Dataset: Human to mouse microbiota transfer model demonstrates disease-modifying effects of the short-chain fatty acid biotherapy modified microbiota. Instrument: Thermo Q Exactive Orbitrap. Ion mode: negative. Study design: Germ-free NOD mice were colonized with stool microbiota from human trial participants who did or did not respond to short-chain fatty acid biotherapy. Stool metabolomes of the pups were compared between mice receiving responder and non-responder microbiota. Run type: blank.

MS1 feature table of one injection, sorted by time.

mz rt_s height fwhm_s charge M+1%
520.726 949 3.5e4 13 - -
336.810 949 3.4e4 9 - -
485.761 949 3.3e4 8 - -
376.823 950 3.3e4 30 - -
482.763 952 1.1e5 53 - -
373.815 952 5.0e4 29 - -
100.997 952 4.1e4 9 - -
94.991 952 3.5e4 11 - -
448.789 953 1.4e5 34 - -
576.718 953 3.5e4 22 - -
670.675 954 6.5e4 35 - -
584.708 954 4.0e4 8 - -
164.009 954 3.8e4 14 - -
506.749 954 3.7e4 40 - -
320.834 955 7.9e4 29 - -
427.797 955 4.5e4 20 - -
590.723 955 4.0e4 32 - -
104.035 956 6.5e4 25 - -
495.754 956 4.8e4 38 - -
454.781 956 4.7e4 29 - -
434.785 957 5.5e4 49 - -
388.851 957 4.4e4 47 - -
384.814 958 5.9e4 36 - -
148.035 958 4.8e4 13 - -
192.024 958 3.5e4 13 - -
604.697 959 3.9e4 22 - -
207.998 960 7.6e4 12 - -
484.760 960 7.4e4 34 - -
686.648 960 5.5e4 40 - -
262.877 960 5.4e4 79 - -
553.719 960 3.9e4 25 - -
116.966 961 6.1e4 15 - -
586.701 961 5.2e4 39 - -
545.730 961 4.4e4 40 - -
160.962 961 3.7e4 6 - -
504.747 961 3.5e4 24 - -
144.971 961 3.5e4 9 - -
564.711 962 1.2e5 55 - -
570.727 962 5.4e4 46 - -
626.714 962 4.9e4 20 - -
488.808 962 4.9e4 18 - -
544.726 962 3.4e4 15 - -
304.870 963 1.1e5 100 - -
444.771 963 5.1e4 51 - -
431.780 963 3.6e4 12 - -
546.730 963 3.5e4 20 - -
288.075 963 3.5e4 68 - -
406.823 963 3.4e4 22 - -
167.035 963 3.3e4 13 - -
116.967 964 9.0e4 21 - -
160.962 964 6.3e4 13 - -
445.779 964 4.6e4 20 - -
808.586 964 3.7e4 16 - -
622.670 964 3.3e4 17 - -
404.826 965 1.2e5 49 - -
443.772 965 5.1e4 32 - -
606.697 965 3.4e4 27 - -
460.775 966 5.6e4 52 - -
394.806 966 3.7e4 14 - -
435.785 966 3.4e4 14 - -
381.802 966 3.4e4 20 - -
464.762 966 1.4e5 49 - -
487.770 966 3.9e4 11 - -
312.853 966 3.3e4 50 - -
453.767 967 5.0e4 38 - -
496.753 967 3.4e4 15 - -
543.726 968 4.6e4 11 - -
287.080 969 5.2e4 98 - -
266.914 969 5.0e4 59 - -
162.940 969 4.3e4 39 - -
562.702 969 3.4e4 8 - -
566.709 970 4.7e4 27 - -
160.974 971 6.0e4 21 - -
666.660 971 4.6e4 36 - -
520.721 971 4.5e4 17 - -
450.759 972 5.1e4 20 - -
202.072 972 3.3e4 8 - -
498.737 973 1.1e5 54 - -
664.662 973 9.2e4 38 - -
500.736 973 7.9e4 38 - -
704.626 973 5.4e4 9 - -
604.737 973 5.3e4 78 - -
470.753 973 4.9e4 9 - -
650.683 973 3.9e4 41 - -
542.729 974 9.1e4 44 - -
503.741 974 4.5e4 32 - -
187.097 974 4.1e4 30 - -
135.045 975 4.0e4 184 - -
109.041 975 3.3e4 9 - -
580.686 976 1.2e5 90 - -
160.968 976 5.9e4 20 - -
582.684 976 5.4e4 13 - -
428.790 976 3.7e4 7 - -
187.061 976 3.6e4 8 - -
239.140 977 4.5e4 153 - -
469.742 977 3.9e4 20 - -
476.750 978 4.1e4 27 - -
193.050 978 3.4e4 19 - -
198.954 978 3.3e4 12 - -
160.922 979 4.6e4 8 - -
570.728 979 3.6e4 4 - -
103.003 980 1.4e5 32 - -
116.943 980 7.3e4 7 - -
525.208 980 6.5e4 82 - -
280.875 980 6.2e4 64 - -
734.572 980 4.1e4 11 - -
808.586 980 3.7e4 6 - -
473.776 980 3.4e4 10 - -
159.965 981 3.6e4 9 - -
172.909 981 3.5e4 35 - -
344.823 982 8.1e4 40 - -
702.623 982 6.7e4 48 - -
519.716 982 5.1e4 22 - -
682.634 982 4.6e4 47 - -
220.179 982 4.4e4 49 - -
116.967 982 1.3e5 22 - -
160.927 982 9.6e4 15 - -
139.971 982 6.4e4 8 - -
98.949 982 4.8e4 23 - -
551.717 982 4.5e4 27 - -
121.041 982 4.5e4 35 - -
127.040 982 3.5e4 6 - -
202.940 983 8.0e4 87 - -
284.986 983 7.4e4 14 - -
272.864 983 5.5e4 84 - -
590.706 983 4.8e4 8 - -
492.751 983 4.5e4 27 - -
151.040 983 4.1e4 45 - -
249.026 983 3.9e4 10 - -
531.743 984 5.1e4 14 - -
439.771 984 4.8e4 50 - -
197.045 984 4.5e4 57 - -
539.730 984 4.4e4 8 - -
569.695 984 4.0e4 22 - -
124.001 984 3.5e4 59 - -
553.721 984 3.5e4 8 - -
164.939 984 3.4e4 12 - -
266.914 984 3.3e4 11 - -
561.707 985 5.0e4 31 - -
490.234 985 4.0e4 18 - -
780.598 985 3.9e4 11 - -
214.832 985 3.9e4 11 - -
157.050 986 3.6e4 22 - -
160.962 987 1.1e5 25 - -
504.781 987 8.1e4 97 - -
501.737 987 5.2e4 23 - -
386.034 987 4.7e4 46 - -
206.046 987 3.6e4 20 - -
602.675 988 5.4e4 91 - -
544.729 989 4.7e4 14 - -
87.045 989 4.1e4 72 - -
589.709 989 3.8e4 19 - -
704.691 989 3.8e4 20 - -
312.853 989 3.3e4 7 - -
160.926 990 1.2e5 4 - -
160.968 990 9.2e4 4 - -
698.609 990 4.2e4 21 - -
201.945 990 3.8e4 13 - -
139.956 990 3.8e4 10 - -
856.510 990 3.5e4 7 - -
100.973 990 3.3e4 26 - -
516.711 991 7.7e4 48 - -
261.137 991 4.7e4 20 - -
94.969 991 3.7e4 8 - -
476.721 992 6.0e4 51 - -
521.753 992 4.3e4 17 - -
250.144 992 3.7e4 10 - -
187.097 992 3.7e4 13 - -
461.752 992 3.6e4 5 - -
620.711 993 1.1e5 52 - -
98.949 993 6.3e4 8 - -
478.759 993 4.5e4 5 - -
722.662 993 4.0e4 12 - -
92.933 993 3.9e4 12 - -
146.024 993 3.4e4 9 - -
297.243 993 3.4e4 12 - -
160.922 994 6.9e4 14 - -
718.598 994 5.9e4 50 - -
440.770 994 5.3e4 28 - -
597.385 994 4.6e4 106 - -
182.923 994 4.0e4 25 - -
497.739 994 3.8e4 7 - -
648.683 994 3.5e4 8 - -
110.025 994 3.4e4 9 - -
160.973 995 1.3e5 12 - -
116.942 995 9.3e4 7 - -
482.733 995 5.6e4 75 - -
566.701 995 5.2e4 21 - -
95.996 995 3.7e4 37 - -
567.693 995 3.7e4 11 - -
94.990 995 3.6e4 25 - -
338.844 996 9.2e4 117 - -
240.883 996 7.9e4 50 - -
560.704 996 7.0e4 40 - -
216.906 996 7.0e4 71 - -
758.617 996 6.9e4 49 - -
509.727 996 5.4e4 28 - -
540.728 996 4.5e4 31 - -
178.815 996 4.2e4 26 - -
529.738 996 3.6e4 7 - -
